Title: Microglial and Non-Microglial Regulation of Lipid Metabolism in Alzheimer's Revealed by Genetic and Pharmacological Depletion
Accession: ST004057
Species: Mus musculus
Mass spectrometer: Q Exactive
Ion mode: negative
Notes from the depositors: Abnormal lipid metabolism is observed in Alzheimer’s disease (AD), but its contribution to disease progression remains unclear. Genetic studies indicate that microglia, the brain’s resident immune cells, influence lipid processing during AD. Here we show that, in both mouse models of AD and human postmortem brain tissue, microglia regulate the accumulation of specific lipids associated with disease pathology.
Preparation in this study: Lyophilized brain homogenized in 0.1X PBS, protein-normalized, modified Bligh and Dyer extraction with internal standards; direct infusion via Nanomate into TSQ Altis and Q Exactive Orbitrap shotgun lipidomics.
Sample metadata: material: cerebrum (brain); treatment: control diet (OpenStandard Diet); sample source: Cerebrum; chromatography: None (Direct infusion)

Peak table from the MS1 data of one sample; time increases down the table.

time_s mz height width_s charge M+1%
92 676.945 4.1e4 3 - -
92 821.543 4.0e4 6 - -
92 729.542 3.9e4 3 1 53
92 710.468 3.9e4 4 2 130
92 942.923 3.7e4 2 - -
92 830.532 3.5e4 3 - -
92 913.578 3.5e4 5 1 53
92 796.483 3.4e4 4 2 95
92 855.499 3.4e4 3 1 39
92 665.438 3.2e4 3 - -
92 771.978 3.1e4 7 - -
92 754.572 3.1e4 7 1 63
92 794.567 3.0e4 9 1 81
92 721.460 2.9e4 7 - -
92 721.334 2.8e4 3 - -
92 871.532 2.8e4 3 - -
92 818.531 2.8e4 5 - -
92 950.921 2.6e4 3 - -
92 907.530 2.5e4 5 1 67
92 785.992 2.5e4 9 - -
92 795.515 2.4e4 3 - -
92 924.928 2.3e4 3 - -
92 700.985 2.3e4 3 - -
92 746.485 2.3e4 3 - -
92 758.531 2.2e4 3 - -
92 918.631 2.2e4 5 - -
92 792.385 2.1e4 9 - -
92 896.447 2.0e4 7 - -
92 758.969 2.0e4 9 - -
92 948.479 1.9e4 3 - -
92 720.857 1.9e4 3 - -
92 675.495 1.9e4 5 - -
92 856.604 1.7e4 9 - -
92 711.530 1.5e4 6 - -
92 721.479 1.1e4 7 - -
92 934.661 9.7e3 4 - -
93 850.568 6.3e4 6 1 64
93 861.547 6.3e4 6 1 52
93 744.553 6.0e4 3 1 43
93 820.510 5.9e4 5 1 44
93 700.525 5.4e4 7 1 45
93 764.522 4.9e4 6 1 50
93 759.476 4.7e4 4 2 132
93 802.557 4.1e4 4 1 44
93 688.390 3.9e4 2 - -
93 685.515 3.8e4 3 - -
93 854.495 3.8e4 6 - -
93 830.589 3.8e4 4 - -
93 870.619 3.8e4 7 1 53
93 902.601 3.5e4 3 1 55
93 784.546 3.5e4 10 1 45
93 632.327 3.4e4 3 - -
93 858.620 3.3e4 4 1 52
93 716.521 3.3e4 7 1 49
93 933.921 3.2e4 4 - -
93 864.982 3.1e4 4 - -
93 891.593 3.0e4 4 - -
93 758.495 2.9e4 3 - -
93 756.589 2.9e4 6 - -
93 889.579 2.8e4 6 - -
93 841.990 2.8e4 3 1 74
93 860.542 2.7e4 5 - -
93 819.515 2.5e4 4 - -
93 708.942 2.2e4 4 - -
93 800.541 2.2e4 9 1 45
93 596.469 2.2e4 9 - -
93 775.530 2.0e4 4 - -
93 867.592 1.9e4 6 - -
93 866.588 1.9e4 9 - -
93 920.646 1.9e4 6 - -
93 976.421 1.8e4 2 - -
93 745.500 1.7e4 6 - -
93 696.466 1.6e4 5 - -
93 834.785 1.5e4 6 - -
93 772.546 1.5e4 3 - -
93 597.472 1.5e4 4 - -
93 727.525 1.2e4 9 - -
94 657.484 1.7e4 5 - -
94 551.954 4.3e4 3 - -
94 818.433 1.9e4 5 - -
94 795.529 1.1e4 4 - -
94 591.475 9.9e3 3 - -
94 785.513 8.8e3 8 - -
95 776.557 2.8e4 5 - -
95 693.796 1.8e4 4 - -
95 762.505 6.9e4 7 - -
95 700.482 2.5e4 4 - -
95 771.475 2.3e4 7 - -
95 758.468 2.1e4 9 - -
95 678.401 2.0e4 7 - -
95 666.441 9.1e3 3 - -
96 784.510 1.1e4 3 - -
98 701.439 1.4e4 4 - -
98 679.358 9.6e3 3 - -
100 787.852 1.3e4 4 - -
100 791.940 1.3e4 3 - -
100 644.385 1.3e4 3 - -
100 757.940 1.3e4 3 - -
100 744.951 1.1e4 3 - -
100 822.944 1.1e4 10 - -
102 707.944 1.8e4 4 - -
102 785.438 1.4e4 5 - -
102 772.484 7.3e4 4 2 87
102 860.589 7.0e4 6 - -
102 726.499 6.9e4 5 - -
102 784.547 4.8e4 5 - -
102 826.431 3.9e4 5 - -
102 751.940 3.9e4 8 - -
102 874.605 3.9e4 3 - -
102 850.521 3.3e4 6 - -
102 558.953 3.3e4 7 - -
102 658.946 2.9e4 5 - -
102 959.922 2.8e4 5 - -
102 580.270 2.8e4 4 - -
102 710.431 2.7e4 5 - -
102 850.548 2.6e4 4 - -
102 594.961 2.4e4 9 - -
102 820.948 2.4e4 7 - -
102 944.541 2.2e4 6 - -
102 552.455 2.2e4 9 - -
102 861.942 2.2e4 6 - -
102 796.483 2.1e4 2 - -
102 607.951 2.1e4 5 - -
102 557.308 2.1e4 5 - -
102 974.829 2.0e4 4 - -
102 633.949 1.8e4 5 - -
102 583.951 1.8e4 4 - -
103 727.506 6.6e4 5 2 88
103 812.540 6.6e4 3 - -
103 864.566 6.6e4 4 - -
103 760.485 6.5e4 4 2 110
103 773.993 6.2e4 3 2 50
103 593.952 3.6e4 6 - -
103 792.542 3.5e4 3 - -
103 815.561 3.5e4 3 - -
103 734.469 3.3e4 4 - -
103 893.428 3.3e4 8 - -
103 785.488 3.2e4 15 - -
103 787.938 3.1e4 3 - -
103 776.557 3.0e4 4 - -
103 676.441 2.9e4 3 - -
103 722.468 2.8e4 5 2 104
103 762.494 2.6e4 3 - -
103 579.277 2.6e4 4 - -
103 786.563 2.6e4 7 - -
103 714.497 2.5e4 4 - -
103 862.555 2.5e4 4 - -
103 911.558 2.4e4 10 - -
103 732.943 2.4e4 3 - -
103 789.475 2.4e4 3 - -
103 641.947 2.1e4 4 - -
103 700.497 2.0e4 7 - -
103 823.543 1.8e4 3 - -
103 746.486 1.4e4 3 - -
103 834.567 3.7e4 4 - -
103 711.474 3.0e4 5 2 49
103 682.946 2.7e4 16 - -
103 632.950 2.4e4 6 - -
103 733.936 2.4e4 5 - -
103 741.941 2.3e4 8 - -
103 751.436 2.2e4 6 - -
103 770.426 2.1e4 5 - -
103 651.405 2.1e4 9 - -
103 550.956 2.0e4 6 - -
103 864.982 1.9e4 4 - -
103 966.919 1.5e4 7 - -
104 693.946 2.1e4 5 - -
104 861.592 3.7e4 6 - -
104 712.483 3.2e4 7 - -
104 593.407 2.5e4 5 - -
104 618.446 2.5e4 7 2 120
104 704.958 2.3e4 8 - -
104 838.539 2.3e4 4 - -
104 880.507 2.3e4 10 - -
104 841.932 2.2e4 4 - -
104 877.624 1.8e4 5 - -
104 553.278 1.5e4 12 - -
104 576.447 1.4e4 5 - -
104 937.939 1.3e4 3 - -
105 759.477 3.7e4 5 - -
105 708.935 3.6e4 3 - -
105 776.434 3.4e4 5 - -
105 643.949 2.9e4 7 - -
105 746.970 2.1e4 5 - -
105 706.955 2.1e4 7 - -
105 902.637 2.0e4 5 - -
105 865.984 2.0e4 6 - -
105 626.444 2.0e4 6 - -
105 685.515 1.7e4 5 - -
105 810.436 1.6e4 8 - -
105 752.006 1.5e4 5 - -
105 699.948 1.3e4 7 - -
106 859.426 2.5e4 5 - -
106 567.533 2.0e4 6 - -
108 812.541 7.2e4 6 - -
108 723.476 7.1e4 9 2 81
108 776.435 5.7e4 3 - -
108 693.443 5.5e4 11 - -
108 782.495 3.6e4 9 - -
108 834.564 3.6e4 7 - -
